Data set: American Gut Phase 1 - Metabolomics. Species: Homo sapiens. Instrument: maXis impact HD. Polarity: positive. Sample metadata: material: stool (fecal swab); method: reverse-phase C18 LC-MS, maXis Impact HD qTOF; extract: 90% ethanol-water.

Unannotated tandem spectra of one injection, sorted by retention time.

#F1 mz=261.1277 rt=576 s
Masse 261.1288, Int. 1000
Masse 259.1674, Int. 39
Masse 219.1395, Int. 55
Masse 215.1497, Int. 51
Masse 143.0856, Int. 78
Masse 90.9763, Int. 74

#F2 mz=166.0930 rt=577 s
Masse 149.0890, Int. 60
Masse 148.0872, Int. 165
Masse 125.0835, Int. 193
Masse 124.0868, Int. 1000
Masse 124.0652, Int. 86

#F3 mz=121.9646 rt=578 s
Masse 121.9639, Int. 1000
Masse 81.0592, Int. 50

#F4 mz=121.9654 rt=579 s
Masse 121.9655, Int. 1000
Masse 107.0604, Int. 12
Masse 103.9462, Int. 13

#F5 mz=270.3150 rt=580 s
Masse 270.3117, Int. 1000
Masse 231.1427, Int. 35
Masse 228.1961, Int. 30
Masse 212.1416, Int. 30
Masse 211.2083, Int. 53
Masse 189.0071, Int. 35
Masse 148.0854, Int. 34
Masse 124.0849, Int. 78
Masse 99.1167, Int. 51
Masse 81.0643, Int. 42

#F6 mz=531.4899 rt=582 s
Masse 531.4875, Int. 1000
Masse 529.4686, Int. 38
Masse 529.4046, Int. 42
Masse 529.3660, Int. 110
Masse 528.4872, Int. 47
Masse 397.3480, Int. 40
Masse 365.0227, Int. 40
Masse 341.2455, Int. 40
Masse 138.0533, Int. 35
Masse 87.0415, Int. 37

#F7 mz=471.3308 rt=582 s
Masse 471.3323, Int. 1000
Masse 469.3248, Int. 230
Masse 468.5458, Int. 329
Masse 442.2299, Int. 109
Masse 353.1411, Int. 99
Masse 215.0881, Int. 86
Masse 190.0273, Int. 93
Masse 168.9470, Int. 105
Masse 162.9992, Int. 109
Masse 147.0155, Int. 147

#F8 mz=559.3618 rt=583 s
Masse 557.4934, Int. 536
Masse 557.3722, Int. 643
Masse 517.1200, Int. 589
Masse 515.3154, Int. 1000
Masse 493.3655, Int. 500
Masse 285.0032, Int. 500
Masse 266.1953, Int. 553
Masse 221.1460, Int. 465
Masse 125.0887, Int. 625
Masse 87.0452, Int. 875

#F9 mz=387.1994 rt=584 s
Masse 387.1996, Int. 1000
Masse 385.3005, Int. 85
Masse 385.2561, Int. 422
Masse 341.1943, Int. 188
Masse 338.3285, Int. 147
Masse 239.0912, Int. 67
Masse 225.1108, Int. 67
Masse 218.1507, Int. 65
Masse 198.9828, Int. 73
Masse 90.9769, Int. 65

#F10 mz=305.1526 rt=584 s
Masse 305.1549, Int. 1000
Masse 303.3221, Int. 95
Masse 303.1474, Int. 54
Masse 212.2369, Int. 52
Masse 171.9949, Int. 45
Masse 170.0291, Int. 56
Masse 168.0376, Int. 47
Masse 98.9575, Int. 59
Masse 91.0528, Int. 68
Masse 80.9479, Int. 68

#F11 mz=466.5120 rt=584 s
Masse 464.4365, Int. 469
Masse 464.3177, Int. 673
Masse 464.1977, Int. 449
Masse 447.7513, Int. 1000
Masse 423.3318, Int. 449
Masse 402.2870, Int. 428
Masse 301.0178, Int. 571
Masse 296.7311, Int. 428
Masse 217.1939, Int. 551
Masse 132.9899, Int. 694

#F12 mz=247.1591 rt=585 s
Masse 206.1384, Int. 108
Masse 204.1382, Int. 47
Masse 202.0880, Int. 70
Masse 163.0961, Int. 54
Masse 162.1328, Int. 72
Masse 127.0688, Int. 49
Masse 126.0316, Int. 47
Masse 125.0899, Int. 92
Masse 124.0860, Int. 1000
Masse 80.9477, Int. 58

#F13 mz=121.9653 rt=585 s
Masse 122.0931, Int. 128
Masse 122.0735, Int. 52
Masse 121.9647, Int. 1000

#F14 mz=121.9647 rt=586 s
Masse 121.9649, Int. 1000
Masse 116.9584, Int. 11
Masse 103.9492, Int. 20

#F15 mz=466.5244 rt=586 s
Masse 464.5250, Int. 606
Masse 464.3187, Int. 909
Masse 410.2966, Int. 727
Masse 408.3726, Int. 758
Masse 381.8383, Int. 1000
Masse 350.8142, Int. 818
Masse 242.2852, Int. 818
Masse 87.0351, Int. 879
Masse 85.1006, Int. 606
Masse 85.0263, Int. 758

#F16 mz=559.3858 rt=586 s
Masse 559.3824, Int. 1000
Masse 536.8704, Int. 87
Masse 515.3101, Int. 150
Masse 513.3452, Int. 108
Masse 470.3298, Int. 79
Masse 403.2085, Int. 84
Masse 378.8260, Int. 131
Masse 373.1013, Int. 73
Masse 314.1372, Int. 92
Masse 203.1312, Int. 102

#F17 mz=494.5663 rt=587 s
Masse 494.5652, Int. 1000
Masse 492.5476, Int. 34
Masse 491.3097, Int. 33
Masse 490.6943, Int. 33
Masse 450.5402, Int. 34
Masse 283.1230, Int. 32
Masse 249.1836, Int. 33
Masse 247.8158, Int. 40
Masse 168.0343, Int. 40
Masse 83.0876, Int. 46

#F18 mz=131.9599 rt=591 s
Masse 131.9606, Int. 103
Masse 121.9655, Int. 1000
Masse 87.1031, Int. 155

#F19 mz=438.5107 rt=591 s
Masse 438.5052, Int. 1000
Masse 436.5284, Int. 41
Masse 378.9881, Int. 47
Masse 368.9826, Int. 55
Masse 324.9982, Int. 41
Masse 268.1716, Int. 41
Masse 233.0260, Int. 39
Masse 203.1319, Int. 41
Masse 116.9952, Int. 45
Masse 98.9844, Int. 123

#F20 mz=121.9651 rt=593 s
Masse 121.9652, Int. 1000
Masse 107.0796, Int. 24
Masse 103.9550, Int. 34

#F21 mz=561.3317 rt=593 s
Masse 559.5222, Int. 210
Masse 559.3806, Int. 1000
Masse 515.3105, Int. 141
Masse 456.8177, Int. 92
Masse 425.0093, Int. 95
Masse 310.3078, Int. 228
Masse 287.1230, Int. 92
Masse 282.2707, Int. 124
Masse 256.9907, Int. 130
Masse 190.9100, Int. 115

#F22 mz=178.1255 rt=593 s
Masse 150.1329, Int. 557
Masse 147.0476, Int. 386
Masse 138.1101, Int. 357
Masse 119.0477, Int. 1000
Masse 82.0661, Int. 357

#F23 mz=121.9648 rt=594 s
Masse 121.9653, Int. 1000
Masse 80.9366, Int. 20

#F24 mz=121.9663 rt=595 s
Masse 121.9657, Int. 1000
Masse 108.9462, Int. 9
Masse 80.9374, Int. 9

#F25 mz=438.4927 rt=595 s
Masse 301.0202, Int. 800
Masse 293.0117, Int. 857
Masse 287.9610, Int. 829
Masse 258.0022, Int. 771
Masse 245.0831, Int. 943
Masse 232.9840, Int. 1000
Masse 190.0199, Int. 714
Masse 152.0069, Int. 743
Masse 98.9829, Int. 857
Masse 87.0432, Int. 771

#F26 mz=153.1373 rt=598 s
Masse 153.1368, Int. 1000
Masse 137.0920, Int. 107

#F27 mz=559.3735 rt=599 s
Masse 559.3779, Int. 1000
Masse 557.3745, Int. 185
Masse 556.4052, Int. 77
Masse 513.3724, Int. 95
Masse 395.0000, Int. 90
Masse 358.0071, Int. 93
Masse 257.1216, Int. 108
Masse 226.9489, Int. 75
Masse 175.1373, Int. 80
Masse 87.0432, Int. 105

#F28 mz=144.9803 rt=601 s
Masse 144.9813, Int. 364
Masse 131.9604, Int. 117
Masse 121.9653, Int. 1000

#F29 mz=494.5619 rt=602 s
Masse 494.5638, Int. 1000
Masse 491.3193, Int. 37
Masse 453.3305, Int. 32
Masse 450.9408, Int. 38
Masse 439.4955, Int. 31
Masse 352.8463, Int. 38
Masse 211.1324, Int. 32
Masse 190.0180, Int. 30
Masse 99.1187, Int. 42
Masse 82.9500, Int. 28

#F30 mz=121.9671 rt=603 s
Masse 121.9651, Int. 1000
Masse 103.9560, Int. 38
Masse 80.9420, Int. 16
